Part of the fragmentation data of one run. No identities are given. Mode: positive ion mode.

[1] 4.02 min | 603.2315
261.1094 : 24
365.1338 : 100
366.1361 : 30
367.1352 : 7

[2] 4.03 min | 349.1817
105.0304 : 47
107.0491 : 41
113.1293 : 45
137.0967 : 55
141.1275 : 47
155.1018 : 41
165.0874 : 100
167.1039 : 67
183.1066 : 59
192.0722 : 49
193.0792 : 45
205.1154 : 53
207.1306 : 51
221.0928 : 49
243.1409 : 43
271.1380 : 49
279.1150 : 45
280.1496 : 53
291.1566 : 65
293.1718 : 51
331.2087 : 43
347.1798 : 84

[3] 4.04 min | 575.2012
261.1063 : 32
262.1102 : 10
337.1027 : 100
338.1050 : 29
339.1003 : 6
358.0875 : 4
365.1335 : 6

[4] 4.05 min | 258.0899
105.0320 : 36
106.0353 : 5
117.0897 : 12
163.0735 : 100
164.0768 : 15
178.9972 : 11
197.0103 : 4
206.0838 : 7
215.0208 : 6
239.1248 : 69
240.1289 : 21

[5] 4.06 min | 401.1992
105.0318 : 26
119.0844 : 17
125.0928 : 32
149.0706 : 18
157.0838 : 33
160.8465 : 17
163.0692 : 62
171.0985 : 45
189.1082 : 31
205.0871 : 17
213.1106 : 54
217.1464 : 17
227.1255 : 100
228.1286 : 27
245.1377 : 27
258.1086 : 18
260.1345 : 17
279.1185 : 19
286.1259 : 19
367.2377 : 19
383.2001 : 53
384.2037 : 23

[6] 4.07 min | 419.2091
125.0928 : 5
157.0829 : 5
189.1111 : 6
213.1104 : 51
227.1258 : 54
228.1285 : 6
231.1198 : 25
232.1249 : 5
245.1364 : 38
246.1394 : 4
383.2043 : 28
384.2044 : 8
401.2144 : 100
402.2181 : 19
403.2169 : 6

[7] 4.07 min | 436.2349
105.0264 : 14
107.0852 : 12
213.1121 : 42
227.1259 : 60
228.1320 : 11
231.1225 : 30
245.1364 : 20
246.1441 : 10
251.1200 : 8
315.1295 : 12
318.1197 : 14
318.1445 : 8
319.1393 : 10
341.1567 : 8
361.1614 : 9
383.2040 : 45
385.2100 : 9
401.2132 : 100
402.2181 : 45
403.2158 : 10
404.2185 : 9
436.2397 : 11

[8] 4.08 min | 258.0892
105.0324 : 31
106.0374 : 6
117.0895 : 25
160.9909 : 6
163.0728 : 100
164.0768 : 17
197.0107 : 11
197.0818 : 10
215.0196 : 7
239.1260 : 83
240.1275 : 23
241.1262 : 5

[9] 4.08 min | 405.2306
107.0834 : 7
125.0933 : 15
143.1061 : 7
153.0929 : 5
163.0741 : 6
171.0989 : 14
189.1108 : 9
217.1414 : 81
218.1472 : 11
227.1249 : 33
228.1281 : 8
234.1241 : 5
245.1355 : 77
246.1371 : 12
247.1440 : 5
274.1714 : 5
295.1940 : 6
313.1980 : 6
369.2250 : 21
370.2298 : 7
387.2335 : 100
388.2394 : 21

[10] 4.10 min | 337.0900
105.0311 : 26
125.0947 : 16
127.0722 : 17
133.1013 : 17
149.1264 : 15
151.1048 : 17
157.0990 : 15
171.0853 : 17
189.0916 : 15
189.1326 : 15
209.1471 : 16
226.0394 : 15
228.0315 : 16
233.1456 : 25
246.0950 : 21
248.1703 : 19
294.1156 : 17
303.1928 : 16
310.0510 : 17
328.6593 : 19
335.1808 : 59
335.2171 : 100

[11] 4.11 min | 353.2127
76.9016 : 35
117.0472 : 48
125.0988 : 37
131.1019 : 41
149.0585 : 43
149.0997 : 50
151.0775 : 43
151.9855 : 41
165.0032 : 37
179.1114 : 43
183.1050 : 39
193.0599 : 46
195.0984 : 37
210.0163 : 46
230.9922 : 44
235.1261 : 46
247.1253 : 44
288.0845 : 46
303.1507 : 43
333.2023 : 44
350.2092 : 39
351.2068 : 100

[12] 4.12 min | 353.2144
95.0491 : 16
96.0773 : 16
97.0247 : 19
109.1036 : 19
111.0350 : 16
117.0472 : 17
131.0496 : 16
135.0813 : 16
140.9788 : 14
141.0928 : 16
152.0958 : 14
161.1214 : 14
191.0898 : 22
207.0534 : 18
219.9702 : 14
309.1310 : 15
315.2343 : 15
335.1776 : 14
335.2264 : 14
337.2059 : 24
339.1766 : 16
351.2103 : 100

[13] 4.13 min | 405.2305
125.0942 : 5
171.0983 : 7
189.1096 : 6
217.1408 : 18
227.1252 : 15
245.1364 : 27
246.1372 : 4
369.2253 : 20
370.2290 : 5
387.2350 : 100
388.2378 : 20

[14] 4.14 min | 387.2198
91.0545 : 43
93.0363 : 43
125.0939 : 83
146.1046 : 50
171.0980 : 100
172.1062 : 47
189.1113 : 60
196.0048 : 45
199.1308 : 48
211.1299 : 52
217.0801 : 43
227.1243 : 83
233.1214 : 45
244.1433 : 53
245.1352 : 69
295.1906 : 43
357.1674 : 43
369.2251 : 66
370.2290 : 45
385.1164 : 47
385.1776 : 53
385.2181 : 62

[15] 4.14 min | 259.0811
106.0374 : 30
106.0853 : 59
109.0662 : 29
109.0994 : 41
133.0142 : 29
139.1107 : 41
141.0567 : 33
141.0898 : 35
153.1618 : 35
160.9928 : 35
164.0719 : 30
181.1098 : 35
199.1656 : 100
200.1729 : 35
204.1855 : 32
206.0819 : 30
207.1450 : 39
223.0839 : 36
226.1829 : 30
241.2134 : 32
257.1321 : 41
257.2423 : 32

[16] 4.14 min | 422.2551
125.0949 : 7
131.0791 : 7
179.0688 : 13
183.0521 : 7
215.1389 : 7
217.1397 : 21
227.1257 : 20
228.1264 : 10
229.1497 : 10
245.1340 : 43
261.1060 : 24
279.1118 : 7
298.1458 : 7
369.2265 : 24
370.2307 : 8
385.2116 : 7
387.2342 : 100
388.2357 : 34
405.2384 : 9
407.2357 : 9
420.2357 : 9
422.2614 : 19

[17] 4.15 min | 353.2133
98.9831 : 33
105.0692 : 49
140.1467 : 43
143.0757 : 30
147.0795 : 30
149.1264 : 30
153.0585 : 38
163.0679 : 33
167.1028 : 30
173.1354 : 48
176.1119 : 33
179.1007 : 40
194.1166 : 38
223.1106 : 41
244.0905 : 37
276.2394 : 32
305.0998 : 41
311.1056 : 37
312.0321 : 32
315.1955 : 32
351.1313 : 41
351.2139 : 100

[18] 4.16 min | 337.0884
89.0565 : 35
105.0296 : 31
121.0953 : 35
122.0643 : 42
125.0543 : 29
127.0722 : 29
133.0670 : 30
153.0904 : 34
155.0672 : 74
159.1139 : 31
161.1354 : 29
169.1948 : 30
178.0964 : 29
185.0805 : 36
192.1770 : 31
197.1198 : 29
237.1455 : 32
245.2225 : 30
279.0753 : 27
293.2059 : 27
316.0380 : 27
335.1857 : 100

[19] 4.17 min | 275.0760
99.0820 : 56
141.0851 : 58
149.0585 : 53
149.1362 : 64
163.1434 : 75
167.0757 : 64
174.1362 : 75
175.0241 : 53
179.1353 : 61
195.0291 : 61
197.0444 : 61
203.0422 : 78
206.0991 : 53
212.0931 : 92
217.9381 : 61
239.1337 : 61
245.0700 : 64
254.1156 : 78
257.2484 : 100
258.1342 : 56
272.1573 : 56
273.1058 : 58

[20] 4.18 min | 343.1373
105.0318 : 50
106.0375 : 6
109.0631 : 5
136.0837 : 5
138.0225 : 4
151.0677 : 4
163.0731 : 100
164.0734 : 14
171.1217 : 5
203.1017 : 5
209.1168 : 4
212.1249 : 4
260.1345 : 4
267.1551 : 6
268.1581 : 10
277.1688 : 6
281.1817 : 6
291.1364 : 4
309.1983 : 7
325.2191 : 4

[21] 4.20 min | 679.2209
217.0849 : 4
223.0959 : 5
312.2043 : 4
312.7104 : 5
321.1632 : 5
333.1742 : 4
337.1017 : 47
337.1956 : 5
338.0988 : 10
338.1985 : 5
363.2236 : 4
364.2133 : 4
365.1335 : 100
366.1359 : 23
367.1374 : 5
405.2255 : 4
419.1965 : 4
517.7131 : 4
520.8165 : 4
596.1121 : 4
608.2308 : 4
623.4315 : 4

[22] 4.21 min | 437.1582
105.0664 : 8
111.0393 : 8
111.0791 : 8
128.0603 : 9
185.0995 : 9
185.1374 : 8
203.1378 : 8
225.0720 : 8
235.1293 : 12
236.1335 : 14
261.1938 : 9
293.1414 : 19
317.1361 : 18
319.1277 : 9
341.1495 : 9
370.4012 : 8
377.1540 : 100
377.2251 : 11
378.1548 : 26
401.2162 : 9
434.2630 : 12
435.2662 : 67

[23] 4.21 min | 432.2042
105.0666 : 16
115.0512 : 16
117.0688 : 13
119.0823 : 14
123.1209 : 10
165.0543 : 10
175.1044 : 13
225.1080 : 18
227.1279 : 14
235.1308 : 100
236.1270 : 16
239.1268 : 22
245.1416 : 11
251.1274 : 11
295.1525 : 56
295.2454 : 11
296.1541 : 13
355.1700 : 13
377.2617 : 14
378.2392 : 12
397.2051 : 10
413.2134 : 29

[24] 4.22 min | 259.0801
101.0649 : 38
105.0331 : 78
124.0027 : 35
127.1126 : 36
129.0522 : 40
135.1147 : 38
139.0733 : 33
145.1210 : 50
151.0189 : 38
152.1130 : 45
153.0880 : 74
160.9928 : 38
173.0753 : 35
174.1231 : 40
187.0984 : 50
200.1629 : 35
201.0838 : 35
210.0827 : 38
221.1495 : 35
224.1037 : 40
241.0777 : 40
257.2498 : 100

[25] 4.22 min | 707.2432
109.0704 : 5
120.0867 : 5
129.0725 : 8
140.0809 : 5
151.0751 : 7
165.0467 : 5
178.1203 : 5
187.1039 : 5
191.0981 : 5
221.1403 : 5
337.1008 : 12
338.0938 : 5
345.8734 : 6
365.1325 : 100
365.1768 : 7
366.1349 : 26
367.2024 : 5
393.2322 : 8
452.4742 : 5
500.2787 : 6
704.4006 : 6
705.3635 : 6

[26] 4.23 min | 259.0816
105.0346 : 43
109.0994 : 43
111.0791 : 55
121.0954 : 45
137.0581 : 100
139.0679 : 51
140.9081 : 43
163.0759 : 49
185.1447 : 45
187.1066 : 53
189.0178 : 49
189.1080 : 55
195.1077 : 53
201.1806 : 51
213.0961 : 55
227.0551 : 57
227.1579 : 67
228.0016 : 45
237.1120 : 51
245.0683 : 63
247.1035 : 55
257.2408 : 73

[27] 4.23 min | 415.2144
97.1028 : 15
101.0909 : 14
105.0305 : 15
107.0821 : 15
125.0929 : 36
163.1467 : 15
171.0990 : 53
177.0949 : 16
189.1119 : 48
190.1159 : 30
191.1119 : 25
193.1208 : 15
194.0973 : 15
220.0801 : 18
227.1242 : 100
228.1291 : 22
245.1342 : 18
257.1432 : 15
259.0962 : 15
299.1939 : 15
397.2151 : 38
412.2485 : 15

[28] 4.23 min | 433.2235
97.0983 : 4
125.0935 : 6
135.0775 : 5
171.0990 : 10
189.1103 : 10
227.1250 : 75
228.1281 : 11
245.1362 : 100
246.1390 : 19
397.2194 : 25
398.2229 : 6
415.2298 : 76
416.2327 : 19
417.2370 : 4

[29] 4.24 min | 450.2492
97.0991 : 6
125.0941 : 5
171.0963 : 6
209.0484 : 4
227.1262 : 55
228.1287 : 5
245.1360 : 100
246.1392 : 10
397.2168 : 29
415.2303 : 61
416.2317 : 10
450.2523 : 5

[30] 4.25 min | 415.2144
97.1018 : 9
109.0974 : 6
125.0961 : 18
135.0805 : 9
153.0907 : 8
163.0759 : 6
166.1237 : 6
167.0681 : 7
171.0999 : 58
189.1101 : 32
213.1086 : 15
227.1237 : 100
228.1321 : 23
229.1275 : 8
245.1364 : 9
259.0954 : 7
261.1042 : 16
355.2127 : 6
381.2262 : 6
397.2179 : 24
398.2235 : 12
399.2156 : 7

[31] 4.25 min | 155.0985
95.0846 : 8
107.0847 : 5
109.0993 : 100
110.1029 : 19
119.0826 : 5
137.0951 : 25

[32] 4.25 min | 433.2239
97.1020 : 6
107.0854 : 4
171.1016 : 10
189.1087 : 9
227.1259 : 55
228.1270 : 10
245.1358 : 100
246.1382 : 16
397.2196 : 18
398.2252 : 6
415.1764 : 4
415.2286 : 57
416.2342 : 17
431.2392 : 6

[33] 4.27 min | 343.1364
101.0550 : 5
105.0325 : 56
106.0345 : 10
155.1119 : 5
163.0733 : 100
164.0776 : 18
169.1225 : 5
183.1222 : 6
185.9960 : 5
193.1292 : 5
215.0131 : 5
215.0714 : 5
222.1259 : 7
230.0959 : 6
252.1988 : 6
261.1779 : 5
263.1608 : 6
271.1711 : 7
281.1385 : 6
306.1776 : 6
324.0944 : 6
341.2651 : 6

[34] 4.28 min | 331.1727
105.0327 : 26
105.0666 : 6
106.0363 : 5
123.1116 : 5
125.0989 : 6
149.0574 : 100
150.0604 : 13
153.1353 : 5
161.1291 : 5
172.1272 : 6
177.0871 : 6
179.1381 : 6
184.0921 : 6
226.2156 : 9
227.2144 : 11
228.0917 : 6
234.8215 : 5
244.1777 : 5
247.1649 : 6
257.1866 : 6
295.1498 : 6
322.1467 : 6

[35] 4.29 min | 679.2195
99.0405 : 4
117.0688 : 6
131.0861 : 4
143.0901 : 4
151.1094 : 5
161.0610 : 4
178.0806 : 5
261.1092 : 7
287.1743 : 5
298.1976 : 4
337.1015 : 55
338.1069 : 13
355.1341 : 4
365.1328 : 100
366.1375 : 22
433.2420 : 5
439.7217 : 4
460.2808 : 5
471.1940 : 4
474.8887 : 4
675.3732 : 6
677.3854 : 5

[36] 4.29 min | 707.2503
95.0511 : 6
127.0813 : 7
137.0619 : 7
163.0732 : 6
181.0431 : 9
190.1074 : 6
227.0580 : 9
245.0671 : 8
263.0830 : 10
301.0945 : 8
333.1985 : 7
337.1003 : 8
363.2113 : 11
365.1333 : 100
366.1368 : 49
367.1452 : 6
383.2093 : 6
417.2329 : 6
449.0721 : 6
471.1873 : 25
543.9215 : 7
705.3489 : 9

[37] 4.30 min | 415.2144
97.1006 : 7
107.0812 : 5
125.0933 : 31
135.0790 : 6
153.0902 : 8
163.1087 : 7
171.0995 : 59
172.1003 : 9
183.1384 : 5
185.1131 : 4
189.1085 : 46
190.1163 : 6
227.1249 : 100
228.1292 : 11
235.1299 : 9
245.1364 : 8
283.1489 : 8
379.2114 : 4
397.2195 : 48
398.2233 : 7
401.2141 : 5
413.1924 : 7

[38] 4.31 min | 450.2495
107.0834 : 7
125.0953 : 5
171.1007 : 5
227.1254 : 59
228.1286 : 12
245.0671 : 4
245.1370 : 39
246.1396 : 9
397.2202 : 19
398.2210 : 6
415.2303 : 100
416.2318 : 27
417.2370 : 5
450.2428 : 5

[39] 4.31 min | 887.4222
105.0672 : 5
185.1277 : 4
195.0993 : 8
203.1046 : 7
217.0059 : 5
243.0295 : 5
267.1142 : 7
270.1538 : 4
285.1160 : 7
287.1074 : 5
376.2286 : 6
416.2354 : 9
451.2579 : 4
455.2235 : 100
456.2228 : 16
457.2226 : 12
458.2121 : 4
471.1776 : 5
472.1777 : 5
543.1613 : 5
543.3235 : 4
783.9642 : 5

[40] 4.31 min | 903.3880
99.0445 : 9
125.0922 : 11
131.0801 : 11
159.0789 : 14
188.1115 : 9
219.1344 : 10
227.0571 : 21
245.0666 : 23
245.1384 : 12
247.1442 : 8
263.0772 : 14
283.0812 : 18
301.0917 : 26
302.0917 : 10
455.2280 : 12
456.2290 : 11
471.1873 : 100
472.1921 : 43
473.1974 : 9
527.3068 : 9
642.2568 : 8
689.2494 : 8

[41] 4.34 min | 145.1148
97.0991 : 17
103.0727 : 89
109.0977 : 30
115.0755 : 55
116.0774 : 13
117.0894 : 100
119.0848 : 18
122.0181 : 21
125.0943 : 21
127.1089 : 31

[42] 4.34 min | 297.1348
105.0304 : 9
107.0475 : 100
108.0507 : 15
123.0458 : 10
133.0618 : 16
134.0618 : 5
137.1316 : 5
148.1229 : 5
153.0584 : 5
166.0544 : 5
177.0878 : 28
192.0722 : 6
203.0733 : 5
209.1585 : 5
239.2367 : 7
257.2476 : 10
259.1252 : 5
260.2017 : 5
278.2156 : 8
285.0654 : 5
286.1103 : 5
295.1828 : 5

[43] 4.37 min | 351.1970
98.9732 : 44
102.0908 : 37
105.0692 : 31
143.1019 : 39
151.0910 : 32
153.0265 : 31
162.0262 : 35
167.0923 : 40
181.0697 : 35
181.0871 : 31
187.0739 : 31
197.1142 : 35
211.0924 : 31
221.1135 : 35
225.1375 : 39
227.0508 : 32
251.1210 : 35
265.1382 : 32
335.2154 : 32
349.1592 : 50
349.1975 : 100
349.2350 : 37

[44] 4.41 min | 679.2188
215.1441 : 4
225.1376 : 5
267.0904 : 5
333.1826 : 5
337.1002 : 43
337.2278 : 4
338.1049 : 10
365.1329 : 100
366.1325 : 19
366.2345 : 4
367.1421 : 5
367.2028 : 5
403.2837 : 4
478.4956 : 4
562.2303 : 4
677.3860 : 8

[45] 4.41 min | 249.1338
97.0737 : 18
115.0191 : 19
115.1130 : 18
119.0518 : 20
121.0187 : 16
129.0611 : 16
133.0761 : 22
137.1014 : 19
139.0404 : 19
168.0304 : 18
170.1270 : 19
178.1202 : 16
189.1243 : 18
206.1190 : 17
206.1532 : 18
215.0246 : 19
227.0568 : 16
231.0466 : 16
232.0752 : 16
247.0797 : 19
247.1288 : 100
247.2409 : 17

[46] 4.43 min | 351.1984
107.0861 : 45
109.1015 : 51
120.0866 : 51
137.0897 : 51
151.0921 : 41
179.1113 : 61
186.0311 : 45
192.1439 : 41
199.9322 : 43
205.1240 : 80
208.0703 : 45
221.1342 : 41
227.0957 : 41
233.0849 : 51
257.0970 : 41
294.0951 : 45
307.1870 : 49
317.1752 : 47
318.1693 : 47
319.1559 : 53
321.1658 : 41
349.1960 : 100

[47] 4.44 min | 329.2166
105.0319 : 25
135.0720 : 6
138.1323 : 6
147.1133 : 6
149.0580 : 100
150.0626 : 6
153.0954 : 7
155.1045 : 9
157.1189 : 25
183.1060 : 6
232.1025 : 6
268.2714 : 8
273.1815 : 7
274.1913 : 6
275.2011 : 9
281.1416 : 6
293.2104 : 15
294.2102 : 9
295.1921 : 10
301.1158 : 8
311.2216 : 13
327.0706 : 13

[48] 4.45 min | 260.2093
95.0841 : 7
106.0845 : 100
107.0890 : 23
109.1039 : 5
121.1019 : 6
141.0450 : 8
152.1106 : 7
155.1426 : 9
164.1488 : 6
165.0824 : 10
169.1147 : 6
180.2227 : 6
199.1673 : 81
200.1711 : 7
202.1028 : 6
215.8680 : 6
225.1471 : 7
227.1258 : 9
242.2107 : 18
258.0736 : 6

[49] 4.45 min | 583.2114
123.0790 : 58
126.0457 : 43
133.0825 : 100
155.0970 : 40
177.1094 : 38
190.0963 : 46
195.1097 : 40
209.1012 : 45
209.1587 : 43
246.0421 : 38
268.1654 : 40
343.1501 : 74
364.2171 : 40
493.2465 : 40
506.3091 : 49
533.3057 : 43
561.5425 : 43
567.3099 : 40
579.3441 : 55
580.3542 : 46
581.2189 : 55
581.3472 : 100

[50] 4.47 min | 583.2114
102.0648 : 38
117.0702 : 45
119.0823 : 64
133.0839 : 61
149.0925 : 59
150.0530 : 42
166.0905 : 42
205.1213 : 38
207.0650 : 38
219.1227 : 39
267.1560 : 100
304.1700 : 42
337.1049 : 48
348.1364 : 39
359.1958 : 38
389.0387 : 38
417.1557 : 39
487.2729 : 41
512.0786 : 39
579.3107 : 48
580.3588 : 42
581.3555 : 98

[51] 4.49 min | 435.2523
109.0642 : 27
125.0966 : 27
127.0723 : 25
149.0221 : 33
183.1114 : 25
197.0836 : 28
201.9079 : 26
205.1242 : 26
227.1273 : 26
233.1296 : 27
290.0384 : 25
296.1377 : 25
307.1976 : 32
315.9993 : 25
337.1951 : 25
361.7399 : 30
384.6629 : 35
397.2829 : 30
399.2325 : 42
416.1654 : 28
417.2568 : 30
433.2497 : 100

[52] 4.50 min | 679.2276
127.0073 : 4
149.0925 : 7
177.1055 : 4
209.1127 : 4
251.1484 : 5
268.2097 : 4
323.9977 : 4
337.1037 : 52
338.1048 : 13
339.1255 : 5
345.2046 : 5
365.1332 : 100
366.1367 : 25
367.1378 : 5
381.1071 : 4
443.0255 : 5
476.5277 : 5
491.2791 : 4
506.6536 : 5
511.7366 : 4
533.2861 : 5
677.2808 : 5

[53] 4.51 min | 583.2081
130.0773 : 37
143.0845 : 51
177.0870 : 38
189.1272 : 44
207.1336 : 38
267.1538 : 65
321.1482 : 38
332.2084 : 41
338.2071 : 38
364.2170 : 38
388.2625 : 41
401.0590 : 40
420.6999 : 38
428.8294 : 57
515.2867 : 44
523.2145 : 51
545.3922 : 62
546.2979 : 41
565.3320 : 83
580.3452 : 59
581.2515 : 49
581.3644 : 100

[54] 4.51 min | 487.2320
125.0906 : 9
143.1008 : 7
155.0994 : 7
171.1010 : 7
189.1202 : 7
205.1213 : 8
225.1078 : 7
227.1254 : 70
228.1307 : 16
244.1279 : 7
245.1353 : 50
248.0294 : 8
249.0481 : 7
262.1200 : 7
266.1195 : 8
299.1477 : 24
382.1713 : 8
451.2351 : 12
452.2289 : 11
469.2409 : 100
484.2552 : 11
484.3762 : 7

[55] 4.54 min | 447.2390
107.0799 : 7
139.1084 : 9
149.0221 : 19
149.0554 : 22
171.1009 : 10
185.1142 : 15
193.0828 : 9
227.1242 : 55
241.1403 : 67
242.1446 : 7
245.1349 : 35
259.1522 : 33
260.1472 : 12
305.1497 : 8
391.2022 : 9
395.2496 : 8
409.2751 : 7
411.2380 : 21
412.2391 : 16
429.2436 : 100
430.2463 : 33
447.2343 : 16

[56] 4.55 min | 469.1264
107.0872 : 24
145.0995 : 26
187.0658 : 26
209.1139 : 32
209.1846 : 26
233.1257 : 27
241.0742 : 26
245.1354 : 42
250.1035 : 28
251.1610 : 24
265.1739 : 50
271.0826 : 31
320.6923 : 27
343.1832 : 33
347.1577 : 37
351.1787 : 31
386.2281 : 26
415.2776 : 40
435.2251 : 32
435.2654 : 31
466.2431 : 29
467.2525 : 100

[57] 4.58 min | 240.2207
95.0822 : 10
97.0679 : 10
99.0464 : 11
105.0316 : 62
108.0905 : 10
109.0247 : 11
115.0341 : 10
117.0860 : 11
123.0482 : 10
136.1139 : 11
160.0432 : 11
162.8954 : 10
163.0723 : 100
164.0761 : 34
165.0875 : 10
174.0025 : 13
179.1434 : 12
181.1554 : 11
183.1727 : 20
202.8072 : 11
204.0492 : 10
219.1197 : 13

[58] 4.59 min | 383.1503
93.0690 : 44
123.0790 : 51
139.0803 : 60
145.0995 : 45
155.1019 : 44
177.0923 : 47
191.1009 : 42
197.1338 : 42
205.0615 : 47
221.1130 : 53
232.1208 : 45
235.1049 : 47
243.1659 : 47
266.9511 : 45
305.2111 : 53
307.1802 : 49
323.1482 : 100
347.2182 : 62
363.2123 : 44
364.1868 : 44
365.2023 : 45
366.2537 : 45

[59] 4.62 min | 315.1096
98.0694 : 6
105.0315 : 46
106.0340 : 6
123.0349 : 7
125.0966 : 8
133.1037 : 9
148.9420 : 8
149.0576 : 100
150.0612 : 27
164.9956 : 6
177.0875 : 36
178.0923 : 14
193.0517 : 6
205.0985 : 7
227.0599 : 6
252.1166 : 8
279.1252 : 6
283.1555 : 8
299.1870 : 7
299.2799 : 7
311.0882 : 6
313.1654 : 6

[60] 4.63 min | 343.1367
105.0317 : 43
106.0344 : 5
163.0735 : 100
164.0764 : 14
240.2284 : 29
241.2289 : 4
291.1953 : 5
307.1850 : 5
341.2670 : 4

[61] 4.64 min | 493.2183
95.0860 : 33
97.0972 : 33
111.0396 : 51
129.0566 : 29
143.1031 : 29
157.0865 : 33
183.1386 : 29
201.1110 : 63
234.1120 : 32
249.1033 : 46
258.1054 : 33
265.1252 : 31
273.1630 : 94
277.1886 : 33
333.1982 : 29
401.2160 : 76
411.1632 : 32
421.1811 : 33
460.3188 : 32
473.2744 : 64
490.2452 : 44
491.2862 : 100

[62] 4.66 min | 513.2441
108.0553 : 70
109.0620 : 100
115.0362 : 56
131.0860 : 56
139.0709 : 58
143.1090 : 56
147.0819 : 56
151.1107 : 58
175.1109 : 56
220.1449 : 58
231.1706 : 88
233.1669 : 65
261.1010 : 65
275.1501 : 58
311.1583 : 70
348.1770 : 58
349.1087 : 60
385.0683 : 65
477.2724 : 65
479.2949 : 86
495.2864 : 58
508.2881 : 67

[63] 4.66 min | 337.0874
105.0273 : 12
120.9881 : 11
160.0809 : 23
171.1341 : 10
179.1046 : 12
181.0590 : 13
197.1170 : 11
201.0442 : 14
212.1944 : 10
213.1454 : 10
217.0350 : 13
230.0776 : 10
246.0981 : 10
277.2350 : 18
279.0919 : 13
285.0185 : 10
307.0825 : 11
321.1801 : 12
333.8191 : 13
335.1393 : 10
335.1777 : 81
335.2163 : 100

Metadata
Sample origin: Homo sapiens
Mass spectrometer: maXis
Material: skin swab
Title: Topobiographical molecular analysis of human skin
